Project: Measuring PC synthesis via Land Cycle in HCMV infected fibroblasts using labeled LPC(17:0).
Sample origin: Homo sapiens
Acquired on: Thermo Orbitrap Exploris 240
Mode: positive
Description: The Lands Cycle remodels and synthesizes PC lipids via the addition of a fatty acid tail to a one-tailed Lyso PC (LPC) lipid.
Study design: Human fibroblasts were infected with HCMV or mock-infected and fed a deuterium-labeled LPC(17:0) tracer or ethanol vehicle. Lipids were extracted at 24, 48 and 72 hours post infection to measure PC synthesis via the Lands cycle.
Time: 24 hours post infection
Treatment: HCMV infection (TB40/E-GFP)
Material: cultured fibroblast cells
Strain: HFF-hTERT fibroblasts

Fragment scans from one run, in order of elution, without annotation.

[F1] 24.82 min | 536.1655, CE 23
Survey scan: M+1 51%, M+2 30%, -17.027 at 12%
"78.974","234" "124.904","223" "126.025","226" "164.122","194" "281.051","264" "290.955","210" "299.062","1000" "415.036","261" "418.498","248" "503.106","284".

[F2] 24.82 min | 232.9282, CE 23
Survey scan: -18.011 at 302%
"52.020","1000" "121.863","920".

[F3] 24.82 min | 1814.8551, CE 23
"174.830","805" "359.300","780" "422.718","946" "1249.951","1000".

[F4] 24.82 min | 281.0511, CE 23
"74.011","176" "138.176","185" "157.893","162" "203.085","1000" "216.939","178" "281.051","456".

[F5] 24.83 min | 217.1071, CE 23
"69.018","214" "102.929","235" "110.868","223" "155.070","296" "217.106","1000".

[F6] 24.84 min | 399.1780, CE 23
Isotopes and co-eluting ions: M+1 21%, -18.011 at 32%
"56.203","31" "56.559","28" "66.641","25" "66.776","25" "76.631","27" "82.238","30" "150.708","26" "218.095","25" "260.568","26" "399.178","1000".

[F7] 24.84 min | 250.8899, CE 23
"59.943","792" "126.066","693" "135.081","1000" "141.888","801" "198.140","733" "200.978","695".

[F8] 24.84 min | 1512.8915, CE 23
"198.381","753" "359.022","724" "388.712","773" "478.697","902" "511.102","700" "926.688","1000" "1410.657","945".

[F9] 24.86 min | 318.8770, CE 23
"64.661","935" "66.534","979" "68.822","1000" "73.884","909" "84.590","998" "95.894","946" "130.451","982" "163.489","938" "173.778","980" "200.833","931".

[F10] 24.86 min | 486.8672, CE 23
"79.023","793" "92.024","762" "193.220","790" "194.002","948" "418.217","864" "474.070","1000".

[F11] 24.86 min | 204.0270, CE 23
"86.120","128" "88.978","136" "141.134","126" "204.027","1000".

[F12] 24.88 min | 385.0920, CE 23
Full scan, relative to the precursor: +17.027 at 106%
"94.125","203" "217.902","206" "226.240","210" "273.125","252" "385.090","1000".

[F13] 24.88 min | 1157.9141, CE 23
"135.137","547" "202.089","1000" "226.851","674" "606.819","656" "940.397","628" "1130.599","714".

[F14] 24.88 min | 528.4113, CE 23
"61.045","956" "108.150","871" "164.055","995" "174.816","851" "196.162","1000" "203.926","913" "265.929","990" "265.948","826" "349.992","927" "513.614","924".

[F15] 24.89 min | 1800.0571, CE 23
"243.436","913" "371.598","817" "422.855","867" "520.539","841" "676.298","861" "1658.886","1000".

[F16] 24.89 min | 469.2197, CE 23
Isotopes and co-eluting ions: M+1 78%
"64.949","297" "74.024","276" "173.845","294" "202.065","438" "469.220","1000".

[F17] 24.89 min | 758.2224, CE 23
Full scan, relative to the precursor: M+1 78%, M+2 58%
"167.056","94" "221.084","122" "239.094","186" "281.050","308" "299.061","1000" "355.070","344" "359.028","363" "415.037","342" "429.089","529" "503.106","461".

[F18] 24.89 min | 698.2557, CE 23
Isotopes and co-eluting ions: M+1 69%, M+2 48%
"221.085","588" "239.095","643" "358.011","462" "369.120","1000" "412.680","423".

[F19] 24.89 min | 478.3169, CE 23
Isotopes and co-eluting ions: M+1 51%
"59.906","690" "75.070","622" "82.006","667" "102.917","694" "177.915","710" "202.066","1000" "241.047","613" "318.083","611".

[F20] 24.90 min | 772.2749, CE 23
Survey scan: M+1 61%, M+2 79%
"91.900","780" "120.100","945" "219.227","779" "221.891","779" "227.118","801" "295.104","1000" "317.922","957".

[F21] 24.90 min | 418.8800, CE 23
"64.964","570" "66.079","676" "125.064","627" "350.894","1000".

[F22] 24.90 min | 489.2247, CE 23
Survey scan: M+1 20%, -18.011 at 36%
"58.895","77" "114.147","74" "164.797","75" "489.224","1000".

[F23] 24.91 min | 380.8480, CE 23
"58.000","235" "69.074","256" "87.114","236" "113.974","273" "129.054","272" "151.961","223" "202.066","436" "312.861","1000" "340.333","230".

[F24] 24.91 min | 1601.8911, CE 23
"300.411","951" "318.714","901" "614.609","836" "632.488","927" "1049.976","1000" "1228.344","962".

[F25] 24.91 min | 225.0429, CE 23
"92.918","193" "225.043","1000".

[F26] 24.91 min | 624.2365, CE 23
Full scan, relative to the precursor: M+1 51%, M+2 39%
"83.019","556" "120.867","532" "185.236","597" "239.095","1000" "295.104","610" "358.252","622" "530.255","604".

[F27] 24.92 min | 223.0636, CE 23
"53.009","144" "65.096","140" "67.013","129" "97.895","140" "102.960","152" "146.983","143" "161.916","151" "202.066","229" "223.064","1000".

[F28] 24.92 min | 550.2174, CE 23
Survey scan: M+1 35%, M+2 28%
"65.932","839" "98.969","979" "103.960","897" "195.970","1000" "217.746","869" "431.224","959" "431.989","938" "451.087","996".

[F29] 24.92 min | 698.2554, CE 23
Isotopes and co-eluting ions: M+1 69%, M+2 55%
"74.056","804" "135.067","739" "137.099","762" "579.460","1000".

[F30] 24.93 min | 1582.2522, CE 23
"162.719","955" "171.072","1000" "354.376","945" "417.134","969" "736.788","891" "1110.482","802".
